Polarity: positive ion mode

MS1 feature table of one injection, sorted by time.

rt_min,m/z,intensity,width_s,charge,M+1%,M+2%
2.62,128.958,4.0e1,11,-,-,-
2.62,332.188,1.8e1,5,-,-,-
2.63,201.125,8.1e0,3,-,-,-
2.66,110.022,9.1e0,7,-,-,-
2.66,217.113,3.9e1,3,-,-,-
2.66,132.113,1.0e1,4,-,-,-
2.66,100.513,6.1e0,2,-,-,-
2.66,130.065,5.1e0,6,-,-,-
2.69,114.978,9.1e0,5,-,-,-
2.69,143.122,6.1e0,6,-,-,-
2.69,149.955,6.1e0,8,-,-,-
2.70,139.977,6.3e0,4,-,-,-
2.71,114.974,9.5e0,8,-,-,-
2.71,182.991,9.1e0,4,-,-,-
2.72,159.970,6.4e0,9,-,-,-
2.73,173.130,9.7e0,5,-,-,-
2.73,381.190,4.1e0,3,-,-,-
2.75,201.130,1.3e1,5,-,-,-
2.76,201.021,1.1e1,5,-,-,-
2.76,112.023,7.1e0,4,-,-,-
2.77,177.059,9.1e0,4,-,-,-
2.79,242.159,2.3e1,2,-,-,-
2.79,254.099,7.1e0,4,-,-,-
2.80,143.966,1.0e1,4,-,-,-
2.81,155.011,3.9e1,15,-,-,-
2.81,139.993,6.9e0,4,-,-,-
2.82,155.006,3.6e1,9,-,-,-
2.82,142.966,1.1e1,4,-,-,-
2.83,185.994,1.2e1,7,-,-,-
2.84,102.026,6.1e0,4,-,-,-
2.85,159.032,2.2e1,4,-,-,-
2.85,102.013,6.1e0,4,-,-,-
2.86,132.110,2.3e1,3,-,-,-
2.86,111.024,1.9e1,18,-,-,-
2.86,155.083,8.1e0,2,-,-,-
2.86,185.000,6.1e0,3,-,-,-
2.87,201.021,9.1e0,4,-,-,-
2.87,121.124,4.1e0,5,-,-,-
2.88,115.967,9.1e0,9,-,-,-
2.89,130.974,3.2e1,7,-,-,-
2.89,111.973,1.1e1,2,-,-,-
2.89,110.021,8.1e0,3,-,-,-
2.90,102.095,3.0e1,8,-,-,-
2.91,139.975,1.2e1,7,-,-,-
2.91,112.019,1.0e1,7,-,-,-
2.92,185.988,1.5e1,4,-,-,-
2.93,186.961,1.9e1,6,-,-,-
2.93,335.124,1.6e1,3,-,-,-
2.93,135.108,1.5e1,4,-,-,-
2.94,110.024,1.1e1,6,-,-,-
2.96,229.161,1.9e1,4,-,-,-
2.96,159.028,5.1e0,4,-,-,-
2.97,115.973,7.1e0,4,-,-,-
2.98,130.013,6.1e0,9,-,-,-
2.98,117.939,5.1e0,7,-,-,-
3.00,111.982,1.0e1,6,-,-,-
3.02,114.976,9.1e0,6,-,-,-
3.02,158.015,6.1e0,6,-,-,-
3.04,277.112,1.8e1,3,-,-,-
3.04,169.986,5.1e0,5,-,-,-
3.04,102.098,2.0e1,6,-,-,-
3.04,299.105,6.1e0,4,-,-,-
3.05,102.022,5.1e0,6,-,-,-
3.05,132.107,5.1e0,6,-,-,-
3.06,110.025,1.0e1,4,-,-,-
3.07,201.019,2.0e1,6,-,-,-
3.07,100.511,1.0e1,7,-,-,-
3.07,117.971,5.1e0,4,-,-,-
3.11,112.018,5.1e0,5,-,-,-
3.12,157.092,1.0e1,4,-,-,-
3.12,631.830,4.1e0,3,-,-,-
3.13,111.024,2.6e1,8,-,-,-
3.13,348.186,1.5e1,3,-,-,-
3.13,111.519,4.1e0,3,-,-,-
3.13,121.966,4.1e0,3,-,-,-
3.15,126.973,4.5e0,6,-,-,-
3.17,155.010,3.5e1,5,-,-,-
3.17,102.095,2.1e1,11,-,-,-
3.19,186.972,1.8e1,3,-,-,-
3.19,116.069,5.3e0,3,-,-,-
3.20,146.067,3.4e1,2,-,-,-
3.20,192.074,2.1e1,3,-,-,-
3.20,112.968,6.6e0,4,-,-,-
3.20,193.938,5.1e0,5,-,-,-
3.22,117.964,5.1e0,4,-,-,-
3.23,165.063,1.6e1,3,-,-,-
3.23,112.020,1.1e1,2,-,-,-
3.23,100.514,6.1e0,5,-,-,-
3.24,111.022,1.9e1,8,-,-,-
3.24,158.006,7.5e0,5,-,-,-
3.25,302.138,3.5e1,3,-,-,-
3.25,102.099,2.6e1,4,-,-,-
3.25,166.090,1.4e1,2,-,-,-
3.26,130.975,2.6e1,7,-,-,-
3.26,130.972,2.8e1,23,-,-,-
3.26,544.226,4.1e0,3,-,-,-
3.27,201.016,1.3e1,7,-,-,-
3.27,114.980,8.1e0,3,-,-,-
3.28,202.015,4.1e0,6,-,-,-
3.29,163.079,5.1e0,3,-,-,-
3.30,338.100,3.2e1,3,-,-,-
3.30,186.965,2.2e1,6,-,-,-
3.31,381.205,5.1e0,3,-,-,-
3.31,140.962,4.5e0,7,-,-,-
3.31,112.023,1.0e1,5,-,-,-
3.31,171.160,6.1e0,7,-,-,-
3.32,195.070,1.3e1,4,-,-,-
3.32,149.960,1.0e1,4,-,-,-
3.32,278.137,5.1e0,3,-,-,-
3.33,115.969,8.1e0,3,-,-,-
3.34,145.968,5.9e0,4,-,-,-
3.34,509.242,4.1e0,4,-,-,-
3.35,265.169,1.1e1,3,-,-,-
3.35,357.226,5.1e0,3,-,-,-
3.35,102.019,4.5e0,6,-,-,-
3.35,177.060,4.1e0,5,-,-,-
3.37,185.995,1.4e1,6,-,-,-
3.38,114.095,1.1e1,5,-,-,-
3.38,183.002,8.4e0,6,-,-,-
3.39,130.975,2.8e1,5,-,-,-
3.42,130.971,2.7e1,6,-,-,-
3.43,201.017,1.8e1,5,-,-,-
3.43,259.127,5.1e0,3,-,-,-
3.44,112.021,1.2e1,10,-,-,-
3.46,139.970,8.1e0,3,-,-,-
3.47,147.050,2.5e1,2,-,-,-
3.47,110.021,1.0e1,5,-,-,-
3.47,116.080,5.2e0,5,-,-,-
3.48,114.977,7.1e0,4,-,-,-
3.48,155.006,3.5e1,19,-,-,-
3.49,102.097,3.0e1,29,-,-,-
3.49,208.942,5.1e0,6,-,-,-
3.50,344.196,8.6e0,3,-,-,-
3.50,489.234,6.1e0,4,-,-,-
3.51,374.243,3.1e1,4,-,-,-
3.51,359.238,5.1e0,4,-,-,-
3.52,156.982,1.3e1,4,-,-,-
3.54,158.006,1.3e1,5,-,-,-
3.54,236.106,1.3e1,3,-,-,-
3.54,169.982,7.4e0,4,-,-,-
3.55,128.957,3.1e1,45,-,-,-
3.55,163.106,1.8e1,2,-,-,-
3.55,115.970,1.0e1,6,-,-,-
3.56,171.156,5.1e0,5,-,-,-
3.59,295.137,3.2e1,3,-,-,-
3.59,162.036,8.1e0,4,-,-,-
3.59,437.174,1.7e1,3,-,-,-
3.59,128.041,5.1e0,3,-,-,-
3.60,694.110,3.5e1,4,-,-,-
3.60,130.976,2.7e1,3,-,-,-
3.60,139.964,5.6e0,5,-,-,-
3.61,691.080,1.0e1,4,-,-,-
3.62,111.025,3.0e1,27,-,-,-
3.64,130.164,2.6e1,2,-,-,-
3.65,130.972,2.9e1,3,-,-,-
3.65,112.020,1.3e1,4,-,-,-
3.65,156.974,7.1e0,4,-,-,-
3.66,201.013,1.5e1,4,-,-,-
3.67,114.977,9.1e0,4,-,-,-
3.67,149.954,8.1e0,3,-,-,-
3.69,107.073,8.1e0,5,-,-,-
3.70,439.202,5.1e0,4,-,-,-
3.70,110.022,1.0e1,5,-,-,-
3.70,112.960,7.1e0,4,-,-,-
3.70,126.967,5.1e0,4,-,-,-
3.73,201.019,1.6e1,7,-,-,-
3.73,100.513,9.1e0,6,-,-,-
3.73,208.950,4.1e0,5,-,-,-
3.75,117.944,5.1e0,5,-,-,-
3.76,130.972,2.4e1,5,-,-,-
3.77,452.184,3.5e1,3,-,-,-
3.80,603.134,3.9e1,5,-,-,-
3.80,681.083,3.7e1,4,-,-,-
3.80,338.556,2.9e1,7,-,-,-
3.80,544.030,7.1e0,4,-,-,-
3.80,615.612,5.1e0,4,-,-,-
3.81,318.040,1.5e1,4,-,-,-
3.81,676.108,8.1e0,4,-,-,-
3.81,318.221,1.6e1,2,-,-,-
3.82,111.988,1.5e1,6,-,-,-
3.83,185.993,1.5e1,5,-,-,-
3.84,114.979,1.0e1,8,-,-,-
3.84,143.963,5.1e0,4,-,-,-
3.85,112.973,6.7e0,3,-,-,-
3.86,406.178,3.7e1,6,-,-,-
3.86,1216.225,1.0e1,3,-,-,-
3.86,609.131,8.2e0,5,-,-,-
3.86,585.163,1.9e1,4,-,-,-
3.86,338.058,6.1e0,7,-,-,-
3.87,422.172,3.9e1,4,-,-,-
3.87,100.513,7.8e0,3,-,-,-
3.88,330.560,8.6e0,4,-,-,-
3.89,595.155,1.5e1,6,-,-,-
3.90,587.144,1.9e1,3,-,-,-
3.91,723.110,4.4e1,3,-,-,-
3.92,149.031,7.1e0,6,-,-,-
3.92,263.142,6.1e0,3,-,-,-
3.92,666.085,1.8e1,5,-,-,-
3.96,488.272,7.1e0,4,-,-,-
3.97,111.025,2.9e1,12,-,-,-
